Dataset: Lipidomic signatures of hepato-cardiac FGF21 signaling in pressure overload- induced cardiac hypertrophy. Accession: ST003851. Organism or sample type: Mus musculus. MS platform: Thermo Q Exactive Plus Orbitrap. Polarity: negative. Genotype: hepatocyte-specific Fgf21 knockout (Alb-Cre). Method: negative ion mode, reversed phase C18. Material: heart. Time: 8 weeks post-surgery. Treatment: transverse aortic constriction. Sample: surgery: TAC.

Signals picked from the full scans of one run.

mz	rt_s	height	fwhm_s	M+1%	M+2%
323.0137	530	9.8e4	28	-	-
233.9303	530	9.7e4	21	-	-
222.9994	530	7.8e4	47	-	-
725.0436	530	5.9e4	8	-	-
201.9400	530	4.0e5	22	-	-
192.8895	530	2.8e5	30	-	-
218.8772	530	1.4e5	19	-	-
164.8879	530	1.0e5	24	-	-
180.9724	530	9.2e4	18	-	-
794.5718	530	8.2e4	13	-	-
385.0111	530	7.7e4	13	-	-
230.9880	530	7.7e4	17	-	-
175.8877	530	7.7e4	24	-	-
481.0296	530	6.4e4	15	-	-
283.2645	530	6.0e4	16	-	-
164.8943	531	3.4e5	21	-	-
979.5229	531	3.2e5	16	54	25
178.8873	531	1.1e5	24	-	-
821.5673	531	1.0e5	12	-	-
369.0362	531	6.3e4	17	-	-
523.0401	531	6.3e4	12	-	-
519.0271	531	6.1e4	58	-	-
176.8865	532	8.2e4	26	-	-
333.0184	532	7.0e4	59	-	-
234.9292	532	9.0e4	17	-	-
341.0043	532	8.2e4	54	-	-
226.9942	532	7.0e4	29	-	-
804.5566	534	1.5e5	10	-	-
259.0009	534	8.9e4	30	-	-
212.9971	534	6.4e4	3	-	-
214.9930	535	8.1e4	29	-	-
383.0156	535	8.1e4	27	-	-
230.9881	535	7.2e4	7	-	-
341.8579	535	7.0e4	10	-	-
218.1293	535	6.3e4	26	-	-
154.9730	535	8.2e4	16	-	-
257.0050	535	6.7e4	28	-	-
529.0308	536	7.4e4	31	-	-
342.8556	537	1.0e5	8	-	-
339.0087	537	8.4e4	25	-	-
305.0231	537	7.2e4	25	-	-
308.9980	537	7.1e4	15	-	-
355.0202	537	1.1e5	28	-	-
273.0169	537	9.6e4	23	-	-
742.6326	537	7.8e4	31	-	-
515.0152	537	6.7e4	29	-	-
234.9996	537	6.7e4	56	-	-
545.0428	537	6.0e4	20	-	-
750.5455	538	2.5e5	12	48	-
204.9886	538	8.0e4	32	-	-
368.9997	538	6.6e4	27	-	-
176.8577	538	6.5e4	3	-	-
212.9102	538	6.4e4	7	-	-
178.8574	539	1.9e5	5	-	-
429.0370	539	7.3e4	22	-	-
353.0246	539	7.1e4	25	-	-
423.0085	539	6.3e4	46	-	-
210.8478	541	1.4e5	4	-	-
547.0216	541	7.1e4	58	-	-
188.9971	541	8.3e4	32	-	-
253.1194	541	6.6e4	53	-	-
224.9973	541	6.4e4	20	-	-
176.8583	542	1.8e5	4	-	-
589.0320	542	6.3e4	26	-	-
431.0160	542	6.2e4	33	-	-
1028.8708	543	1.3e5	22	-	-
865.4747	543	1.2e5	8	-	-
712.5294	543	1.1e5	10	-	-
184.8576	543	8.4e4	14	-	-
264.9908	543	6.5e4	44	-	-
445.0322	543	6.1e4	27	-	-
834.5282	544	2.0e5	15	57	17
179.8560	544	1.1e5	15	-	-
559.0412	544	6.4e4	17	-	-
948.4291	544	6.0e4	7	-	-
882.4608	545	2.5e5	9	62	39
914.4714	545	2.5e5	13	-	-
214.8458	545	1.0e5	13	-	-
208.8484	545	9.4e4	12	-	-
303.2332	545	8.4e4	6	-	-
709.6478	545	8.4e4	16	-	-
181.8562	545	8.2e4	13	-	-
495.0286	545	7.4e4	23	-	-
481.3328	545	6.4e4	14	-	-
206.9879	545	6.3e4	29	-	-
762.5460	546	3.9e5	9	46	16
916.4718	546	2.9e5	17	44	-
864.4708	546	2.2e5	9	-	-
399.0103	546	7.6e4	29	-	-
427.0414	546	6.3e4	10	-	-
639.0289	546	6.0e4	18	-	-
725.6420	546	2.3e5	16	-	-
182.8555	546	1.8e5	14	-	-
176.8583	546	1.6e5	6	-	-
283.2645	546	8.3e4	10	-	-
842.4650	546	6.9e4	8	-	-
801.5656	547	1.6e5	11	-	-
469.0297	547	9.2e4	30	-	-
317.0069	547	7.5e4	14	-	-
381.0200	548	6.8e4	17	-	-
513.0191	548	6.3e4	43	-	-
267.0064	548	6.1e4	43	-	-
447.0278	549	7.9e4	58	-	-
555.0293	549	6.0e4	9	-	-
178.8577	549	3.6e5	14	-	-
212.8487	549	2.9e5	16	-	-
179.8591	549	2.2e5	14	-	-
209.8491	549	2.1e5	14	-	-
182.8606	549	2.1e5	15	-	-
206.8500	549	1.8e5	15	-	-
211.8493	549	1.1e5	14	-	-
211.8462	549	6.1e4	16	-	-
177.8589	550	4.0e5	15	-	-
201.8791	550	1.1e5	19	-	-
371.0153	550	7.5e4	29	-	-
747.6176	550	7.3e4	16	-	-
212.8450	550	6.3e4	11	-	-
874.4705	550	6.1e4	9	-	-
209.8799	550	6.1e4	14	-	-
174.8598	551	3.2e5	17	-	-
892.4817	551	2.6e5	7	68	31
176.8583	551	1.8e5	3	-	-
763.5698	551	1.6e5	19	-	-
180.8549	551	1.2e5	15	-	-
970.4373	551	9.0e4	7	-	-
567.0285	551	6.5e4	44	-	-
968.4368	551	6.0e4	7	97	-
905.4405	551	5.9e4	8	-	-
214.8508	552	1.1e5	17	-	-
245.0042	552	9.1e4	54	-	-
940.4868	552	6.9e4	6	-	-
235.1085	552	6.0e4	57	-	-
584.5267	552	1.9e5	9	46	-
305.0231	552	6.9e4	23	-	-
202.8564	552	6.5e4	18	-	-
304.8662	552	6.5e4	17	-	-
295.0013	552	5.9e4	46	-	-
941.4856	553	2.0e5	8	61	23
387.0269	553	8.2e4	53	-	-
212.9974	553	8.1e4	25	-	-
247.8238	553	7.1e4	16	-	-
333.8568	554	2.2e5	12	-	-
302.8654	554	6.0e4	13	-	-
762.5669	555	3.4e5	18	-	-
248.8257	555	2.6e5	13	-	-
245.8243	555	2.4e5	15	-	-
334.8557	555	2.4e5	14	-	-
258.9009	555	1.8e5	16	-	-
243.9058	555	1.1e5	13	-	-
840.6185	555	8.7e4	25	78	-
234.9292	555	8.2e4	16	-	-
226.9942	555	8.1e4	23	-	-
162.9976	555	7.5e4	55	-	-
215.8454	555	7.2e4	10	-	-
308.9980	555	6.2e4	18	-	-
206.8784	555	5.9e4	23	-	-
242.8233	556	2.8e5	12	-	-
330.8576	556	2.0e5	15	-	-
820.5867	556	1.7e5	9	59	-
332.8560	556	1.5e5	16	-	-
338.8581	556	1.4e5	13	-	-
200.8505	556	8.9e4	9	-	-
353.0245	556	7.0e4	28	-	-
229.0089	556	6.9e4	59	-	-
209.0036	556	6.7e4	16	-	-
230.9313	556	6.0e4	22	-	-
336.8564	557	3.6e5	14	-	-
199.8503	557	3.5e5	11	-	-
158.8919	557	3.1e5	21	-	-
818.5723	557	1.6e5	9	44	-
217.8777	557	9.8e4	7	-	-
465.0183	557	7.4e4	28	-	-
359.8462	557	7.4e4	9	-	-
341.8580	557	6.4e4	10	-	-
218.1293	557	6.4e4	18	-	-
201.9400	558	3.1e5	18	-	-
245.8947	558	2.8e5	8	-	-
198.8636	558	1.3e5	14	-	-
198.9035	558	1.2e5	8	-	-
183.9162	558	1.1e5	8	-	-
216.8532	558	9.6e4	12	-	-
233.9304	558	7.6e4	16	-	-
172.8887	558	7.2e4	16	-	-
171.8842	558	6.0e4	7	-	-
244.8971	559	3.7e5	8	-	-
176.8866	559	7.1e4	22	-	-
397.0310	559	5.9e4	26	-	-
198.9410	560	2.6e5	23	-	-
868.6086	560	2.3e5	11	-	-
1142.8478	560	1.4e5	41	-	-
227.9067	560	1.1e5	8	-	-
212.9102	560	1.1e5	15	-	-
228.9053	560	7.1e4	12	-	-
771.5756	560	6.9e4	6	-	-
180.9725	560	6.7e4	12	-	-
835.6065	560	6.2e4	12	-	-
844.5956	561	1.3e5	24	-	-
166.0862	561	7.9e4	39	-	-
161.8883	561	7.7e4	16	-	-
342.8557	561	9.6e4	14	-	-
726.5459	561	8.0e4	10	-	-
869.6124	562	1.2e5	10	-	-
321.0181	562	5.9e4	21	-	-
235.1449	562	7.4e4	56	-	-
257.0050	562	6.1e4	27	-	-
834.6033	563	1.1e5	13	-	-
300.9919	563	6.1e4	34	-	-
712.5297	565	2.6e5	11	48	-
178.8576	565	1.9e5	3	-	-
337.0298	565	7.3e4	21	-	-
224.9979	565	6.6e4	11	-	-
599.0349	565	6.8e4	52	-	-
892.4707	566	1.9e5	14	41	-
810.5282	566	1.1e5	8	50	-
477.0383	566	6.1e4	22	-	-
513.0193	567	6.2e4	17	-	-
665.0442	567	6.0e4	17	-	-
918.4211	568	2.7e5	10	-	-
1486.0851	568	2.2e5	9	70	44
922.4236	568	1.3e5	12	78	-
840.4705	568	7.8e4	9	-	-
327.1806	568	6.6e4	43	-	-
563.0161	568	6.2e4	9	-	-
914.4221	569	1.7e5	12	57	79
525.0191	571	6.0e4	50	-	-
920.4205	571	3.5e5	9	40	-
178.8576	571	3.2e5	5	-	-
919.4224	571	2.4e5	9	-	-
158.8918	571	2.2e5	8	-	-
176.8581	571	1.8e5	12	-	-
859.6176	571	1.2e5	10	-	-
858.4603	571	1.1e5	11	70	-
445.0320	571	7.5e4	26	-	-
535.0216	571	7.0e4	11	-	-
643.0408	571	6.3e4	80	-	-
399.0106	571	6.0e4	4	-	-
729.6161	572	3.7e5	19	-	-
838.5968	572	3.0e5	11	41	-
917.4212	572	2.3e5	9	-	-
179.8590	572	2.0e5	21	-	-
182.8555	572	1.7e5	18	-	-
209.8490	572	1.6e5	19	-	-
179.8560	572	1.1e5	21	-	-
381.0202	572	9.2e4	15	-	-
601.0308	572	7.3e4	74	-	-
906.4604	572	7.1e4	9	-	-
268.9855	572	6.9e4	7	-	-
187.0966	572	6.8e4	86	-	-
300.9917	572	6.8e4	10	-	-
1044.8574	572	6.1e4	23	-	-
1027.8668	573	3.6e5	15	72	31
327.2333	573	1.0e5	7	-	-
211.8462	573	8.4e4	14	-	-
349.0133	573	7.8e4	21	-	-
557.0254	573	7.0e4	11	-	-
773.8357	573	6.9e4	6	-	-
577.0319	573	6.9e4	20	-	-
473.0255	574	7.5e4	10	-	-
609.0391	574	7.5e4	11	-	-
659.0358	574	6.6e4	45	-	-
207.0112	574	6.4e4	10	-	-
583.0398	574	6.3e4	61	-	-
1326.0718	575	1.4e5	8	91	-
850.4693	575	1.2e5	10	-	-
212.8450	575	7.9e4	18	-	-
773.0448	575	6.6e4	6	-	-
780.5547	575	3.1e5	9	41	-
725.6422	575	2.8e5	21	48	-
650.4467	575	1.5e5	10	46	-
1007.8980	575	8.4e4	19	-	-
571.0409	575	6.7e4	10	-	-
775.2508	575	6.3e4	8	-	-
208.8482	576	1.1e5	22	-	-
726.4019	576	8.7e4	7	-	-
293.1795	576	7.2e4	14	-	-
279.0064	576	7.2e4	100	-	-
184.8576	576	6.8e4	19	-	-
487.0419	576	6.4e4	10	-	-
159.9745	577	2.7e5	342	-	-
586.4976	577	1.8e5	5	33	-
730.6189	577	1.7e5	17	-	-
550.5210	577	1.6e5	9	-	-
728.4024	577	1.3e5	8	-	-
709.6472	577	9.4e4	17	-	-
353.2010	577	8.4e4	24	-	-
481.3327	577	8.0e4	15	-	-
501.0362	577	7.7e4	15	-	-
559.0411	577	6.6e4	23	-	-
347.0141	577	6.1e4	17	-	-
177.8588	578	3.8e5	21	-	-
473.2828	578	2.6e5	22	43	-
182.8605	578	2.2e5	18	-	-
842.5328	578	2.0e5	14	63	-
206.8500	578	1.6e5	19	-	-
181.8561	578	8.2e4	17	-	-
413.0259	578	7.0e4	54	-	-
236.9788	578	6.5e4	8	-	-
922.4761	579	2.6e5	16	-	-
210.8479	579	1.9e5	8	-	-
900.4867	579	1.5e5	7	69	-
763.6043	579	1.3e5	21	-	-
214.8507	579	1.3e5	17	-	-
180.8548	579	1.3e5	17	-	-
725.4021	579	8.1e4	9	-	-
321.0182	579	7.9e4	27	-	-
701.5844	579	7.4e4	10	-	-
174.8598	579	3.2e5	21	-	-
178.8577	579	2.9e5	11	-	-
212.8486	579	2.6e5	20	-	-
904.4811	579	2.4e5	8	57	-
1131.7295	579	9.0e4	6	89	-
1085.7242	579	7.5e4	4	-	-
495.0287	579	7.3e4	19	-	-
1245.7059	579	7.1e4	8	-	-
619.0418	579	6.6e4	16	-	-
367.0041	579	6.6e4	21	-	-
206.9878	579	6.5e4	9	-	-
675.0474	579	5.9e4	10	-	-
584.5266	581	1.2e5	8	39	-
727.4042	581	6.6e4	5	-	-
419.2576	581	6.2e4	20	-	-
191.0816	581	5.9e4	7	-	-
952.4866	583	6.7e4	7	-	-
872.5433	583	6.4e4	7	-	-
467.0341	583	5.9e4	30	-	-
953.4856	584	1.5e5	9	67	-
1044.8574	584	6.4e4	13	-	-
369.0362	584	6.3e4	37	-	-
429.0371	584	6.2e4	40	-	-
252.9906	584	5.9e4	6	-	-
1141.8445	585	1.8e5	41	-	-
279.1717	585	9.0e4	122	-	-
423.0085	585	7.9e4	11	-	-
575.0534	585	6.1e4	27	-	-
577.0320	585	6.0e4	110	-	-
163.8886	585	5.9e4	21	-	-
330.8577	586	2.4e5	10	-	-
293.1798	586	7.3e4	38	-	-
505.0118	587	6.3e4	94	-	-
1235.8011	588	1.5e5	9	71	-
240.9113	591	9.8e4	34	-	-
244.9039	591	5.9e4	6	-	-
330.8577	593	2.6e5	5	-	-
804.5774	593	1.3e5	21	-	-
359.8462	593	9.5e4	34	-	-
896.6314	593	6.8e4	9	-	-
176.8584	593	6.6e4	17	-	-
182.9184	593	6.5e4	21	-	-
247.8923	594	9.3e4	19	-	-
855.5965	594	8.6e4	27	-	-
206.8784	594	6.6e4	46	-	-
894.6249	595	3.1e5	12	54	-
198.8636	595	2.0e5	42	-	-
332.8561	595	1.9e5	42	-	-
183.9163	595	1.7e5	34	-	-
200.8505	595	1.7e5	37	-	-
247.8239	595	1.2e5	41	-	-
245.8160	595	7.6e4	40	-	-
249.8260	595	6.0e4	35	-	-
202.8564	596	1.0e5	38	-	-
762.5459	596	7.1e4	12	52	-
184.8630	596	6.6e4	35	-	-
674.5141	597	2.9e5	11	54	-
226.9088	597	7.9e4	21	-	-
245.0043	597	7.2e4	40	-	-
259.9011	597	6.9e4	43	-	-
171.8843	598	1.4e5	22	-	-
197.8558	598	8.0e4	20	-	-
805.5808	598	7.0e4	27	-	-
752.5618	598	2.2e5	10	61	-
274.8961	598	9.1e4	27	-	-
341.8849	598	7.2e4	27	-	-
227.9067	599	1.4e5	32	-	-
349.8173	599	8.5e4	17	-	-
906.6250	600	3.4e5	14	51	20
217.8777	600	2.7e5	22	-	-
781.5597	600	2.4e5	13	26	-
335.8568	600	2.1e5	41	-	-
216.8532	600	1.5e5	38	-	-
376.8365	600	8.5e4	15	-	-
236.8416	600	6.3e4	16	-	-
338.8582	601	2.4e5	38	-	-
304.8662	601	1.1e5	40	-	-
925.4918	601	7.2e4	11	75	-
876.4875	601	6.2e4	12	87	-
190.8584	601	6.2e4	25	-	-
399.0104	601	6.1e4	20	-	-
509.0243	601	5.9e4	37	-	-
333.8568	602	3.5e5	41	-	-
212.9102	602	1.3e5	40	-	-
180.9725	602	6.6e4	38	-	-
244.9039	603	6.2e4	19	-	-
814.5983	604	3.4e5	14	51	-
241.8253	604	6.7e4	40	-	-
211.8494	604	6.1e4	33	-	-
219.8749	605	7.9e4	26	-	-
330.8577	605	2.9e5	27	-	-
840.6130	605	1.9e5	15	58	-
622.5424	605	8.3e4	9	46	-
212.9974	605	7.9e4	34	-	-
